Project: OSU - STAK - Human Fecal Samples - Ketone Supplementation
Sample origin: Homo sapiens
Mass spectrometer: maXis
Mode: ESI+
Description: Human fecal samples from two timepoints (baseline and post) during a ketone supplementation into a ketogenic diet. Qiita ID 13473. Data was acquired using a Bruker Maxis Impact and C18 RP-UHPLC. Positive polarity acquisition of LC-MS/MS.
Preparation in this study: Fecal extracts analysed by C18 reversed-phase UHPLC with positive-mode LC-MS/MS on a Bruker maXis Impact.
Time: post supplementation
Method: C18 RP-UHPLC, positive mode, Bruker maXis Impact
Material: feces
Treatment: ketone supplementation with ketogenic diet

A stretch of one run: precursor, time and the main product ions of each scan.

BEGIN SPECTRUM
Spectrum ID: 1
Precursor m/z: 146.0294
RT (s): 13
peak_mz;abundance
72.0836;0.11
73.0856;0.03
82.0661;0.04
84.0463;0.28
84.0822;1.00
85.0850;0.08
END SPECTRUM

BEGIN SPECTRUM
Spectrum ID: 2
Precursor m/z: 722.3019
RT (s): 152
peak_mz;abundance
85.0299;0.14
97.0304;0.12
103.0414;0.05
111.0463;0.05
113.0590;0.13
117.0524;0.06
127.0376;0.12
127.0741;0.09
143.0697;1.00
144.0734;0.10
145.0473;0.05
161.0787;0.06
173.0801;0.12
185.0798;0.21
203.0901;0.69
204.0958;0.05
221.1003;0.17
279.1441;0.08
END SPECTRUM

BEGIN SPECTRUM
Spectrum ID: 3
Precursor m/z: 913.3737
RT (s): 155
peak_mz;abundance
85.0304;0.06
97.0291;0.21
113.0606;0.06
127.0394;0.05
143.0698;1.00
144.0721;0.11
145.0499;0.09
155.0691;0.09
163.0590;0.07
185.0801;0.21
203.0902;0.69
204.0934;0.11
221.1014;0.52
222.1034;0.05
261.1309;0.05
279.1431;0.12
383.1526;0.11
441.2026;0.05
END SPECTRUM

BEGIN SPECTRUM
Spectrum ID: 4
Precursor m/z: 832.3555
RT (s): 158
peak_mz;abundance
85.0304;0.16
97.0301;0.24
111.0434;0.07
113.0589;0.10
127.0378;0.08
127.0754;0.05
143.0700;1.00
144.0740;0.10
145.0486;0.10
155.0689;0.08
173.0769;0.04
185.0805;0.40
186.0847;0.05
203.0906;0.67
204.0946;0.11
221.1013;0.55
279.1425;0.13
441.1955;0.06
END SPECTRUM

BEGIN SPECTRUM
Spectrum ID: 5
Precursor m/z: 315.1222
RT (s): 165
peak_mz;abundance
84.0817;0.08
105.0332;0.46
106.0353;0.08
109.0517;0.07
114.0649;0.06
120.0791;0.07
129.1012;0.31
141.0654;0.07
149.0593;1.00
150.0615;0.13
170.1497;0.08
198.0558;0.08
201.1214;0.10
226.0797;0.09
249.1187;0.06
265.0830;0.13
282.0822;0.06
313.1167;0.09
END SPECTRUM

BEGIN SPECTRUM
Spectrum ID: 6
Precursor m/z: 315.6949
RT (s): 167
peak_mz;abundance
84.0832;0.04
86.0975;0.08
105.0338;0.27
124.0353;0.04
129.1018;0.16
149.0588;1.00
150.0624;0.12
172.0862;0.04
198.0567;0.04
237.1539;0.04
253.1003;0.04
272.1302;0.05
287.1198;0.04
314.1372;0.06
END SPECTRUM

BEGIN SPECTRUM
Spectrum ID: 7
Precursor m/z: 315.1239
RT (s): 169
peak_mz;abundance
105.0337;0.38
106.0373;0.06
110.0558;0.05
129.0988;0.07
149.0580;1.00
150.0619;0.15
158.1162;0.04
161.0945;0.05
202.1021;0.04
231.1013;0.05
270.1120;0.05
271.1383;0.06
END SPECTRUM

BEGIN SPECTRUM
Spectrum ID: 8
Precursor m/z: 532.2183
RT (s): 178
peak_mz;abundance
84.0835;0.03
120.0813;0.05
136.0779;0.03
187.1430;0.03
231.0646;0.03
237.0840;0.03
265.0871;0.03
275.0914;0.12
293.0768;0.05
297.1117;0.04
319.0771;0.03
325.1075;0.03
342.1039;0.10
357.1314;0.03
473.1438;1.00
474.1471;0.27
475.1484;0.05
532.2175;0.09
END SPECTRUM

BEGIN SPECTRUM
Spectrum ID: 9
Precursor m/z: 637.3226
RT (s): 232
peak_mz;abundance
343.1636;0.40
344.1712;1.00
345.1748;0.21
346.1769;0.02
469.2571;0.17
470.2616;0.06
512.2375;0.13
513.2472;0.04
637.3228;0.40
END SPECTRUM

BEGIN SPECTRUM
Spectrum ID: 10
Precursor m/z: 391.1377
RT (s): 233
peak_mz;abundance
239.0697;0.03
253.0833;0.07
271.0942;0.40
272.0980;0.07
281.0798;0.27
282.0842;0.06
283.0920;0.05
285.1110;0.08
295.0899;0.03
298.0801;0.06
313.1050;1.00
314.1105;0.17
355.1150;0.27
356.1208;0.07
END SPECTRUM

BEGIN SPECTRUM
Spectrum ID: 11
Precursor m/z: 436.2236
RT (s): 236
peak_mz;abundance
126.0908;0.07
137.0997;0.05
164.0685;0.04
180.0997;0.04
191.1241;0.04
195.0861;0.07
205.0824;0.03
293.1320;0.03
295.1037;0.03
310.1304;0.18
311.1371;1.00
312.1423;0.16
372.1341;0.03
434.2049;0.03
436.2286;0.05
END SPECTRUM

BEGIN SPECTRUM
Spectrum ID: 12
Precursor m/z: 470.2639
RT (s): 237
peak_mz;abundance
108.0851;0.04
126.0918;0.05
156.0757;0.14
166.0836;0.05
180.1021;0.09
182.0885;0.03
195.0844;0.03
247.1191;0.03
272.1470;0.04
283.1129;0.03
285.1606;0.04
292.1349;0.03
344.1683;0.06
345.1802;1.00
346.1801;0.23
468.2262;0.04
468.3020;0.10
470.2639;0.57
END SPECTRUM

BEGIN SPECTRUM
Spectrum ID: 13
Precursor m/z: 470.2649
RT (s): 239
peak_mz;abundance
110.0713;0.19
123.0784;0.07
126.0905;0.07
156.0757;0.18
166.0834;0.14
180.1016;0.15
195.0880;0.10
209.0834;0.07
285.1593;0.08
301.1538;0.13
328.1234;0.18
345.1443;0.09
345.1812;1.00
346.1268;0.46
346.1822;0.22
347.1417;0.08
468.3064;0.34
470.2631;0.62
END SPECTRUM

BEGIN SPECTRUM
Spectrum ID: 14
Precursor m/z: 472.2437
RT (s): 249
peak_mz;abundance
108.0437;0.02
108.0815;0.03
124.0761;0.03
139.0387;0.02
150.0903;0.03
168.0677;0.06
168.1013;0.13
180.1006;1.00
181.0498;0.02
181.1030;0.12
182.1070;0.02
209.0806;0.02
293.1849;0.05
303.1687;0.14
304.1746;0.03
347.1584;0.17
348.1582;0.04
469.3112;0.02
END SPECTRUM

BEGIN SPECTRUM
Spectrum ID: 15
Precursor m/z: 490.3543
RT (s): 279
peak_mz;abundance
121.0642;0.04
147.1161;0.04
161.0951;0.04
161.1312;0.11
165.0899;0.04
255.2106;0.09
273.2203;0.39
274.2237;0.10
383.2937;0.27
384.2963;0.08
412.3205;0.31
413.3226;0.08
430.3314;1.00
431.3349;0.33
432.3414;0.06
472.3431;0.14
473.3432;0.06
490.3529;0.50
END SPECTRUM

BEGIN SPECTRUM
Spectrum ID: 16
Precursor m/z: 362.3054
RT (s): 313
peak_mz;abundance
91.0561;0.45
105.0330;0.08
113.0628;0.07
123.0795;0.06
163.0750;0.17
191.1057;0.06
195.0869;0.07
270.2409;1.00
271.2443;0.18
287.1261;0.07
362.3019;0.84
END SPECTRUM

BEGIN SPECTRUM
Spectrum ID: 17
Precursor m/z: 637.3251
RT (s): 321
peak_mz;abundance
123.0430;0.04
123.0802;0.04
153.0893;0.04
169.0847;0.04
180.1028;0.10
199.0805;0.03
224.0642;0.04
251.1235;0.03
305.1844;0.04
323.1428;0.05
335.1330;0.17
337.1068;0.08
338.1551;0.03
345.1431;1.00
346.1449;0.15
347.1327;0.07
619.3064;0.03
634.2964;0.03
END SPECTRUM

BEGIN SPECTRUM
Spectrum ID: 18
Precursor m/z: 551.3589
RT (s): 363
peak_mz;abundance
99.0443;0.03
123.0397;0.02
123.0798;0.04
124.0766;0.05
126.0906;0.05
136.1117;0.34
137.1153;0.04
180.1006;1.00
181.1045;0.13
195.0892;0.03
259.1796;0.23
260.1821;0.05
299.1757;0.03
300.1805;0.07
301.1851;0.05
305.1841;0.06
426.2740;0.10
549.3441;0.04
END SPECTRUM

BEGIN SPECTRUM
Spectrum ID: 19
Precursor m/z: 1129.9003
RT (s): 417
peak_mz;abundance
137.1321;0.02
149.1316;0.04
163.1469;0.02
177.1613;0.02
195.1369;0.04
209.1532;0.03
223.1674;0.02
245.2252;0.03
249.1823;0.03
263.1985;0.03
323.2719;0.04
341.2838;0.13
342.2863;0.04
359.2935;1.00
360.2972;0.24
361.3020;0.03
END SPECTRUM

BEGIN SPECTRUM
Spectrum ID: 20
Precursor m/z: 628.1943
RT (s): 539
peak_mz;abundance
123.0423;0.23
137.0568;0.23
181.0825;0.14
195.0932;0.18
209.0750;0.12
223.0631;0.46
225.0422;0.22
237.1082;0.12
255.1200;0.15
281.0516;0.13
285.0067;0.45
299.0616;0.43
300.0606;0.14
355.0673;1.00
356.0688;0.42
357.0669;0.21
359.0245;0.16
371.0990;0.14
END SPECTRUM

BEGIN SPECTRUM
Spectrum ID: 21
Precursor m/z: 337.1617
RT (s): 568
peak_mz;abundance
97.0658;0.69
109.0675;0.63
109.0993;0.75
121.1016;0.75
123.0390;0.44
123.0805;1.00
123.1176;0.64
127.0739;0.59
137.0967;0.45
149.1297;0.43
165.0950;0.46
181.0820;0.43
195.0970;0.47
279.1562;0.67
284.2975;0.52
335.1823;0.67
335.2210;0.52
337.1649;0.60
END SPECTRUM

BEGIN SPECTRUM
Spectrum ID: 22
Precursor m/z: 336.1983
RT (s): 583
peak_mz;abundance
81.0724;0.37
93.0701;0.41
97.0654;1.00
100.0761;0.71
107.0840;0.69
109.0664;0.89
109.1013;0.37
111.0432;0.43
111.0810;0.97
123.0418;0.54
123.0789;0.92
137.0947;0.57
145.1002;0.39
193.0816;0.59
205.0797;0.41
209.0749;0.64
277.1391;0.74
334.1619;0.49
END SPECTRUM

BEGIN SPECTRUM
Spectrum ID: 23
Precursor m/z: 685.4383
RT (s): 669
peak_mz;abundance
123.0424;0.03
137.0563;0.02
181.0836;0.01
183.0626;0.01
195.0959;0.01
197.0778;0.01
223.0934;0.01
237.1059;0.01
253.1048;0.01
255.1198;0.02
311.1469;0.01
325.1606;0.01
329.1561;0.01
341.1553;0.01
369.1854;0.01
381.1864;0.01
683.5969;0.02
685.4370;1.00
END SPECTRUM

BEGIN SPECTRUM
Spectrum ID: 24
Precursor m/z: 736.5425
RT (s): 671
peak_mz;abundance
74.0987;1.00
75.1012;0.06
123.0419;0.10
137.0563;0.10
181.0837;0.11
193.0834;0.04
195.0982;0.07
197.0778;0.06
209.0769;0.04
223.0926;0.03
237.1067;0.05
251.1229;0.06
255.1160;0.05
267.1168;0.04
311.1443;0.04
313.1634;0.04
381.1854;0.05
551.3304;0.04
END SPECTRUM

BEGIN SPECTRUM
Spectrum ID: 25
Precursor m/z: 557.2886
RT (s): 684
peak_mz;abundance
123.0413;1.00
137.0549;0.53
177.0878;0.27
179.1024;0.31
181.0828;0.56
183.0632;0.31
195.0971;0.65
197.0759;0.61
209.0777;0.33
211.0905;0.35
223.0938;0.38
237.1071;0.51
239.0870;0.33
251.1231;0.30
255.1191;0.33
283.1161;0.25
295.1511;0.50
313.1599;0.30
END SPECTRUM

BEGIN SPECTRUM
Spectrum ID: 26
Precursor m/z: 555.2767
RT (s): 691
peak_mz;abundance
121.0619;0.34
123.0412;1.00
137.0565;0.34
177.0863;0.23
179.0648;0.25
179.1007;0.21
181.0838;0.57
193.0831;0.22
195.0991;0.58
209.0771;0.37
223.0937;0.24
237.1093;0.46
239.1224;0.21
255.1186;0.33
267.1201;0.26
313.1612;0.22
553.3027;0.19
555.2731;0.24
END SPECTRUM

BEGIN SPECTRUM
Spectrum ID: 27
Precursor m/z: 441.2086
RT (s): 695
peak_mz;abundance
121.0621;0.35
123.0423;1.00
137.0571;0.45
179.0675;0.19
181.0822;0.43
193.0812;0.14
195.0968;0.15
197.0776;0.28
209.0773;0.28
223.0904;0.22
235.1279;0.20
237.1068;0.43
237.1446;0.20
251.1228;0.24
255.1192;0.29
267.1171;0.22
311.1457;0.20
439.2301;0.27
END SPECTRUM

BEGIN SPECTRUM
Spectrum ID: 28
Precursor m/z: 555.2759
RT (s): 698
peak_mz;abundance
74.0973;0.27
121.0631;0.25
123.0417;1.00
137.0568;0.47
179.0690;0.27
181.0819;0.66
183.0612;0.23
193.0823;0.35
195.0966;0.48
197.0791;0.41
209.0770;0.41
237.1085;0.47
255.1178;0.32
269.1336;0.23
281.1366;0.26
293.1365;0.30
295.1131;0.23
295.1489;0.29
END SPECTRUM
